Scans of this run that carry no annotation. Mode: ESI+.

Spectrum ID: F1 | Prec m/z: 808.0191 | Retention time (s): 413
        Peak           mz        Abund
======================================
           1     184.0724          384
           2     185.0762           41
           3     603.5319           35
           4     625.5164          156
           5     749.5114          243
           6     786.6013          805
           7     787.6028          999
           8     788.6107          278
//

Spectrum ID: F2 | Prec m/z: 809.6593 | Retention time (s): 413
        Peak           mz        Abund
======================================
           1     146.9802           37
           2     184.0729          999
           3     604.5397           68
           4     625.5146           80
           5     626.5213          285
           6     649.5178           54
           7     749.5111           93
           8     750.5139          446
           9     773.5157           57
          10     786.6023          380
          11     787.6049           55
          12     791.6459           38
//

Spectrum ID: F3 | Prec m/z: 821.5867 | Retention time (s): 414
        Peak           mz        Abund
======================================
           1     184.0721          389
           2     185.0759           22
           3     194.0573           55
           4     627.5178           21
           5     627.5580           28
           6     628.5367           30
           7     649.4911           22
           8     649.5251          102
           9     652.5185           30
          10     773.4929           93
          11     773.5314           59
          12     774.5252           31
          13     786.6047          109
          14     787.5814           37
          15     787.6058           65
          16     788.6027           82
          17     808.5805          103
          18     809.5872           79
          19     810.6006          999
          20     811.6105          256
          21     812.6094           30
          22     813.5834           35
//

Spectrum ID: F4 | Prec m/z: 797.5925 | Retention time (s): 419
        Peak           mz        Abund
======================================
           1     184.0730          625
           2     185.0760           39
           3     592.5381           32
           4     607.5679           56
           5     608.5671          540
           6     614.5246           92
           7     625.5164           78
           8     628.5383           66
           9     738.5139          139
          10     749.5109          122
          11     780.5815           57
          12     786.6018          999
          13     787.6040           39
//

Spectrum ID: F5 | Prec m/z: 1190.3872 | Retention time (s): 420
        Peak           mz        Abund
======================================
           1     184.0710           75
           2     625.5151           21
           3     749.5069           57
           4     774.6069           88
           5     782.5745           53
           6     786.5973          936
           7     787.5911           47
           8     787.6172           76
           9     788.6016           42
          10     798.5792           21
          11     808.5839          999
          12     809.5823          115
          13     810.6013           28
          14     811.6257           40
          15    1190.3787          920
//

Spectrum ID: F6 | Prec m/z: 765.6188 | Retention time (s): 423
        Peak           mz        Abund
======================================
           1     184.0723           53
           2     185.0759           20
           3     579.5349           98
           4     580.5369          999
           5     603.5316           28
           6     603.5580           22
           7     624.5400           80
           8     624.5666           38
           9     765.6129          580
//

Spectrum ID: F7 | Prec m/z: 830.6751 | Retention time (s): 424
        Peak           mz        Abund
======================================
           1     184.0740          179
           2     185.0757           22
           3     465.3488           30
           4     466.3515           11
           5     506.3521           23
           6     528.3412           14
           7     641.5999           17
           8     747.6115           29
           9     770.5891           17
          10     772.6130           12
          11     800.6415           10
          12     802.6356           10
          13     812.5908           21
          14     812.6262           24
          15     812.6519           30
          16     813.5657           33
          17     813.6201           93
          18     814.6127           23
          19     818.6168           25
          20     825.6189           33
          21     826.6134           23
          22     830.6695          999
//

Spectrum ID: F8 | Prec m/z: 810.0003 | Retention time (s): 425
        Peak           mz        Abund
======================================
           1     184.0728          999
           2     626.5260           41
           3     750.5081           65
           4     784.5849           45
           5     785.5824           32
           6     786.5879           21
           7     787.6140           42
           8     807.9998           37
//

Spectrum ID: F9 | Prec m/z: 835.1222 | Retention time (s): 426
        Peak           mz        Abund
======================================
           1     146.9805          110
           2     184.0729          437
           3     629.5516          176
           4     630.5519           99
           5     651.5320          946
           6     652.5363          587
           7     775.5256          999
           8     776.5302          813
           9     812.6171          113
//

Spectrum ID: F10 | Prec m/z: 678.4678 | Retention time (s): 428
        Peak           mz        Abund
======================================
           1     493.2522           29
           2     537.5254          224
           3     549.3118           74
           4     580.5405           37
           5     605.3773          142
           6     618.1801           27
           7     661.4395          999
           8     678.4710           88
//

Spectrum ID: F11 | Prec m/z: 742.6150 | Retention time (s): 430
        Peak           mz        Abund
======================================
           1     184.0711           86
           2     250.2533          105
           3     264.2703           52
           4     282.2848           19
           5     532.5432           16
           6     544.5461           61
           7     562.5538          216
           8     580.5780           23
           9     601.5504           55
          10     627.5418           28
          11     683.4813           14
          12     724.6143          606
          13     742.6111          999
//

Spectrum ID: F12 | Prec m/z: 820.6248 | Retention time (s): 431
        Peak           mz        Abund
======================================
           1     184.0724          177
           2     762.6022          999
           3     820.6284          824
//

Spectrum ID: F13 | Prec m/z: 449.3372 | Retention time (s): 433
        Peak           mz        Abund
======================================
           1      59.0623          540
           2     449.3402          999
//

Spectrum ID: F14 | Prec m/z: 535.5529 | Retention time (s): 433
        Peak           mz        Abund
======================================
           1     252.2690          100
           2     253.2727           91
           3     264.2685          962
           4     265.2724          999
           5     270.2802           23
           6     282.2799          141
           7     283.2839          152
           8     505.5170           70
           9     517.5190          243
          10     533.8283           22
//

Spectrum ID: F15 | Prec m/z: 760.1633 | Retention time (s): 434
        Peak           mz        Abund
======================================
           1     124.9992           23
           2     184.0724          999
           3     185.0761           50
           4     742.6345           26
//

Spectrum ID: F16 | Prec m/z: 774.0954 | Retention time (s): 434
        Peak           mz        Abund
======================================
           1     124.9977           28
           2     184.0726          999
           3     185.0758          142
           4     762.6009          117
           5     763.6086          100
           6     771.1633           23
//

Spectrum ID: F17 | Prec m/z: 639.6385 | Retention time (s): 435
        Peak           mz        Abund
======================================
           1      88.1125          641
           2     121.0991           21
           3     264.2723          248
           4     284.2666           66
           5     311.2961          146
           6     311.3068           34
           7     312.2896           60
           8     312.3042           34
           9     370.3600          122
          10     398.0567           58
          11     454.1255           41
          12     510.1809          253
          13     516.5210           66
          14     534.4992           45
          15     534.5283          746
          16     552.5194           46
          17     552.5443          137
          18     566.2574           70
          19     566.2809           23
          20     622.3224          999
          21     622.4075           97
//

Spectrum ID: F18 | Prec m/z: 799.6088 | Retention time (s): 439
        Peak           mz        Abund
======================================
           1     184.0725          437
           2     185.0757           42
           3     605.5504           26
           4     627.5320           75
           5     751.5257          101
           6     764.5206           31
           7     765.5263           30
           8     781.6408           27
           9     788.6160          999
          10     789.6256           67
//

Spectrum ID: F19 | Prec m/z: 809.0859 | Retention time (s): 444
        Peak           mz        Abund
======================================
           1     184.0736          774
           2     185.0764           91
           3     580.5357          102
           4     604.5774           74
           5     624.5690          212
           6     625.5124          184
           7     625.5731          645
           8     626.5745           99
           9     627.5468           70
          10     653.5613           62
          11     654.5595           69
          12     748.5541          162
          13     748.5817           72
          14     749.5615          999
          15     750.4956           85
          16     750.5621          388
          17     780.5460          136
          18     781.5645          103
          19     782.5693           73
          20     784.5853          252
          21     806.0592           71
          22     806.5621           85
//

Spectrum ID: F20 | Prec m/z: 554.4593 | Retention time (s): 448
        Peak           mz        Abund
======================================
           1     135.1155           25
           2     147.1156           35
           3     149.1333           28
           4     161.1283           45
           5     175.1448           43
           6     233.2253           33
           7     257.2190           34
           8     259.2454           23
           9     264.2713           23
          10     265.2697          102
          11     273.2627           89
          12     282.2718           24
          13     369.3520          999
          14     370.3591           62
          15     536.5226           86
          16     536.5530           33
          17     537.2800           33
          18     537.4291           29
          19     537.4512           37
          20     537.5264           62
          21     537.5489           79
          22     554.4597          418
//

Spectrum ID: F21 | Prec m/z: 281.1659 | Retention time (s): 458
        Peak           mz        Abund
======================================
           1     121.0262           25
           2     122.0299           44
           3     123.0332           34
           4     149.0229          618
           5     150.0260          783
           6     151.0275          999
           7     205.0838           46
           8     206.0893           71
           9     207.0913          191
          10     281.1641          313
//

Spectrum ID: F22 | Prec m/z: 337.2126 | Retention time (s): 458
        Peak           mz        Abund
======================================
           1      59.0622          999
           2     279.0922           25
           3     337.2110          626
//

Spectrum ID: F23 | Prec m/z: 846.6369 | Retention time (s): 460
        Peak           mz        Abund
======================================
           1     184.0726          169
           2     787.5552           22
           3     787.6747           39
           4     788.5978           30
           5     788.6729          596
           6     846.6407          999
//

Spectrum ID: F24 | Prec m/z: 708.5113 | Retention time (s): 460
        Peak           mz        Abund
======================================
           1      85.1004           12
           2     237.1522           21
           3     411.3184           20
           4     430.2285           21
           5     439.2053           56
           6     495.2661          219
           7     551.2975           24
           8     551.3242          170
           9     565.5394           36
          10     565.5674           48
          11     566.5580           56
          12     567.5603          339
          13     593.5035           65
          14     607.3854          214
          15     651.1957           34
          16     663.4537          558
          17     667.2271           35
          18     667.2528           76
          19     667.2672           43
          20     708.5065          999
//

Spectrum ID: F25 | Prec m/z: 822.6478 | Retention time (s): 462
        Peak           mz        Abund
======================================
           1     184.0722          110
           2     626.6017            9
           3     652.5962           10
           4     750.5766           21
           5     776.5917           21
           6     809.6476          134
           7     822.6404          999
//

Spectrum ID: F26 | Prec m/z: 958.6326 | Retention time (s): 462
        Peak           mz        Abund
======================================
           1     607.3743           33
           2     607.4007           70
           3     663.4548          999
           4     680.4703          224
           5     788.6721           47
           6     810.6793           21
           7     816.6479           28
           8     819.6547          107
           9     898.6093           43
          10     900.6561           22
          11     900.6744           43
          12     958.6417           22
//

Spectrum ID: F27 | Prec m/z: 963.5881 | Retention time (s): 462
        Peak           mz        Abund
======================================
           1     301.1392           51
           2     604.6199           54
           3     685.4330          999
           4     813.6533          126
           5     835.6630           32
           6     835.6954          107
           7     859.6385          108
           8     875.6652           44
           9     963.5836          759
//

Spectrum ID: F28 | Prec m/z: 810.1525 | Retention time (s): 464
        Peak           mz        Abund
======================================
           1     184.0726           93
           2     626.5804          710
           3     627.5862          249
           4     750.5757          999
           5     751.5825          494
           6     810.1469           69
//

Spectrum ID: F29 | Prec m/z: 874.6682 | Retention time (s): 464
        Peak           mz        Abund
======================================
           1     184.0731          151
           2     787.6721          154
           3     815.7010           28
           4     816.6559          999
           5     874.6780          889
//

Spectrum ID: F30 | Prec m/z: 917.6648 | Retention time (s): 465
        Peak           mz        Abund
======================================
           1     652.6038           50
           2     776.5967          167
           3     835.6673          901
           4     917.6708          999
//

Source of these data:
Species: Mus musculus
Material: plasma
Time: 24 weeks of age
Strain: C57BL/6
Treatment: high-fat diet, diet reversed to control
Study: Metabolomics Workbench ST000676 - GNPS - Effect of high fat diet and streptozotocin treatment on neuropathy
